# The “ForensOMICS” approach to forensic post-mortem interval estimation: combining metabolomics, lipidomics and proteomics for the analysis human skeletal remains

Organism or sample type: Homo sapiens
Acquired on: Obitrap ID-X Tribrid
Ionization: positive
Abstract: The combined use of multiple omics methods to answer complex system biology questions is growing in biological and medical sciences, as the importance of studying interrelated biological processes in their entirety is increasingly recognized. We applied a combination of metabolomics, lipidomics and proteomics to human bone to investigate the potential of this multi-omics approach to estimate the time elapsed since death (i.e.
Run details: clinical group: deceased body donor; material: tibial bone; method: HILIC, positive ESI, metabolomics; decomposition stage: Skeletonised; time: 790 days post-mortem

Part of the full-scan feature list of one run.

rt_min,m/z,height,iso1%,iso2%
2.31,630.7678,7.4e4,133,-
2.32,228.2677,1.7e5,-,-
2.32,215.1018,1.6e5,-,-
2.32,755.0226,1.5e5,-,-
2.32,573.7300,1.5e5,104,-
2.32,229.1036,1.5e5,-,-
2.32,207.0733,7.8e4,-,-
2.32,251.1844,5.8e4,-,-
2.32,424.3626,5.6e4,-,-
2.33,628.4371,2.8e5,-,-
2.33,602.4406,1.7e5,-,-
2.33,183.1121,1.1e5,-,-
2.33,771.0491,1.1e5,-,-
2.33,777.0357,1.0e5,-,-
2.33,660.1188,8.2e4,-,-
2.33,675.4711,7.5e4,-,-
2.33,527.3284,7.4e4,-,-
2.33,103.9551,7.2e4,-,-
2.33,237.0835,5.9e4,-,-
2.33,304.2624,5.9e4,-,-
2.34,798.5465,1.5e5,69,-
2.34,645.7773,1.4e5,-,-
2.34,718.4923,1.1e5,76,-
2.34,555.3519,8.0e4,-,-
2.34,512.4140,7.6e4,-,-
2.34,219.1735,7.6e4,-,-
2.34,446.2949,7.5e4,-,-
2.34,656.5292,7.2e4,-,-
2.34,288.1543,6.5e4,-,-
2.34,779.0456,5.2e4,-,-
2.34,837.0877,6.5e4,-,-
2.34,174.0755,6.0e4,-,-
2.34,553.0189,5.4e4,-,-
2.34,310.1365,4.7e4,-,-
2.34,873.5915,4.6e4,-,-
2.35,519.0407,6.3e4,-,-
2.35,740.4610,5.2e4,-,-
2.35,127.0578,5.1e4,-,-
2.35,490.3207,5.0e4,-,-
2.36,776.5339,1.7e5,-,-
2.36,991.6803,1.7e5,-,-
2.36,762.5179,1.6e5,64,-
2.36,621.3908,1.3e5,-,-
2.36,567.7265,1.1e5,-,-
2.36,741.0072,1.0e5,-,-
2.36,536.4019,9.7e4,-,-
2.36,895.6036,9.5e4,-,-
2.36,553.0514,9.2e4,102,-
2.36,614.4817,9.2e4,-,-
2.36,815.0750,9.1e4,-,-
2.36,785.5358,8.0e4,-,-
2.36,708.5094,7.9e4,-,-
2.36,819.5080,7.7e4,-,-
2.36,211.0682,7.4e4,-,-
2.36,401.2614,7.4e4,-,-
2.36,636.1024,7.1e4,-,-
2.36,588.4056,6.9e4,117,-
2.36,617.7565,6.7e4,144,-
2.36,297.1662,6.6e4,-,-
2.36,820.5609,6.5e4,107,-
2.36,797.9969,6.5e4,-,-
2.36,521.3337,6.0e4,-,-
2.36,611.0512,5.9e4,-,-
2.36,523.6681,5.8e4,-,-
2.36,965.7153,5.6e4,-,-
2.36,732.4595,5.5e4,-,-
2.36,641.5377,5.5e4,-,-
2.36,760.4608,5.2e4,-,-
2.37,273.1300,5.6e4,-,-
2.37,464.4298,4.5e4,-,-
2.38,603.0807,8.8e4,112,-
2.38,582.4020,7.7e4,90,-
2.39,640.5339,1.2e5,-,-
2.39,522.9997,9.5e4,-,-
2.39,570.4560,9.4e4,-,-
2.39,538.0093,9.3e4,-,-
2.39,568.0608,8.9e4,-,-
2.39,213.1226,6.7e4,-,-
2.39,618.4260,6.5e4,-,-
2.39,775.9843,6.5e4,-,-
2.39,305.1562,5.0e4,-,-
2.39,393.2093,4.9e4,-,-
2.39,273.1799,4.5e4,-,-
2.40,129.1018,2.0e5,-,-
2.40,273.1437,9.1e4,-,-
2.40,469.3598,7.6e4,-,-
2.40,596.5080,7.5e4,-,-
2.40,295.1256,4.9e4,-,-
2.40,229.1902,4.9e4,-,-
2.41,632.7669,7.8e4,-,-
2.41,611.7529,5.4e4,66,-
2.41,597.0773,5.2e4,-,-
2.44,569.8934,1.6e5,65,-
2.44,559.1375,1.1e5,55,-
2.44,725.8334,1.1e5,-,-
2.44,558.8866,9.2e4,-,-
2.44,256.1899,9.0e4,-,-
2.44,570.6459,7.8e4,-,-
2.44,564.0696,6.4e4,-,-
2.44,647.1067,5.8e4,-,-
2.44,480.4247,5.3e4,-,-
2.44,567.6942,4.9e4,-,-
2.44,494.3181,4.8e4,-,-
2.44,309.2261,4.7e4,-,-
2.45,172.0962,2.1e5,-,-
2.45,716.1558,1.6e5,-,-
2.45,127.0497,8.9e4,-,-
2.45,578.7448,8.1e4,-,-
2.45,670.4006,7.1e4,-,-
2.45,251.1358,6.1e4,-,-
2.45,453.7842,5.3e4,-,-
2.45,345.2305,4.4e4,-,-
2.47,308.2212,5.1e4,-,-
2.48,753.8468,3.3e5,111,-
2.48,768.5228,2.1e5,126,-
2.48,581.1511,1.4e5,37,-
2.48,570.1446,1.4e5,-,-
2.48,580.9004,1.3e5,82,-
2.48,797.4953,8.3e4,-,-
2.48,296.1822,7.4e4,-,-
2.48,552.1304,6.3e4,-,-
2.48,759.8475,5.8e4,-,-
2.48,716.4905,4.9e4,-,-
2.48,622.3964,4.9e4,-,-
2.48,565.3588,4.7e4,-,-
2.48,578.3708,4.4e4,-,-
2.49,744.5035,2.5e5,106,-
2.49,340.1959,2.1e5,-,-
2.49,759.5131,1.9e5,-,-
2.49,783.1981,1.4e5,128,-
2.49,274.2004,1.4e5,-,-
2.49,563.1368,1.3e5,-,-
2.49,656.3854,1.3e5,43,-
2.49,592.1576,1.2e5,45,-
2.49,731.9579,1.1e5,-,-
2.49,591.9061,9.7e4,-,-
2.49,574.1430,9.6e4,-,-
2.49,582.0352,8.9e4,-,-
2.49,774.5234,7.3e4,-,-
2.49,562.8858,6.8e4,-,-
2.49,452.3938,6.5e4,-,-
2.49,602.9127,6.5e4,-,-
2.49,646.9686,6.3e4,-,-
2.49,820.0106,6.0e4,-,-
2.49,797.8734,6.0e4,119,-
2.49,377.3258,5.9e4,-,-
2.49,239.1634,5.9e4,-,-
2.49,556.4403,5.4e4,-,-
2.49,271.1281,5.2e4,-,-
2.49,609.3846,4.6e4,-,-
2.51,419.3149,6.1e4,-,-
2.51,759.1786,9.9e4,-,-
2.51,324.2006,5.8e4,-,-
2.51,364.1859,5.2e4,-,-
2.51,459.2845,5.1e4,-,-
2.51,525.0415,5.0e4,-,-
2.51,573.8925,4.9e4,-,-
2.51,696.3776,4.4e4,-,-
2.52,170.1169,1.2e5,-,-
2.52,603.1640,8.9e4,-,-
2.52,574.3932,8.3e4,-,-
2.52,508.4556,6.6e4,-,-
2.52,585.1492,6.4e4,-,-
2.52,231.1195,6.2e4,-,-
2.52,596.7109,5.8e4,-,-
2.52,481.2977,5.6e4,-,-
2.52,210.1095,5.5e4,-,-
2.52,524.4505,5.4e4,-,-
2.52,624.9259,4.8e4,-,-
2.52,812.5500,4.4e4,122,-
2.53,209.1376,3.3e5,-,-
2.53,584.8984,9.5e4,-,-
2.53,124.0864,8.5e4,-,-
2.53,773.8530,8.4e4,79,-
2.53,614.1704,7.7e4,-,-
2.53,281.1462,7.1e4,-,-
2.53,420.4041,5.4e4,-,-
2.54,666.4213,5.5e4,-,-
2.55,452.3210,5.2e4,-,-
2.56,326.3771,2.2e5,24,-
2.56,535.9004,2.0e5,-,-
2.56,238.1642,1.7e5,-,-
2.56,721.5049,1.2e5,-,-
2.56,483.8771,1.1e5,-,-
2.56,964.7114,8.9e4,36,-
2.56,506.3912,8.8e4,-,-
2.56,394.3518,8.3e4,-,-
2.56,594.9449,7.4e4,-,-
2.56,332.3302,7.4e4,-,-
2.56,525.3230,6.3e4,-,-
2.56,182.0917,5.2e4,-,-
2.56,550.9189,5.0e4,-,-
2.56,757.0331,4.9e4,-,-
2.56,408.3674,4.4e4,-,-
2.58,188.0700,8.5e4,-,-
2.59,312.2008,1.8e5,-,-
2.59,288.1197,9.4e4,-,-
2.60,271.1643,3.3e5,-,-
2.60,253.1637,2.1e5,-,-
2.60,356.1809,1.7e5,-,-
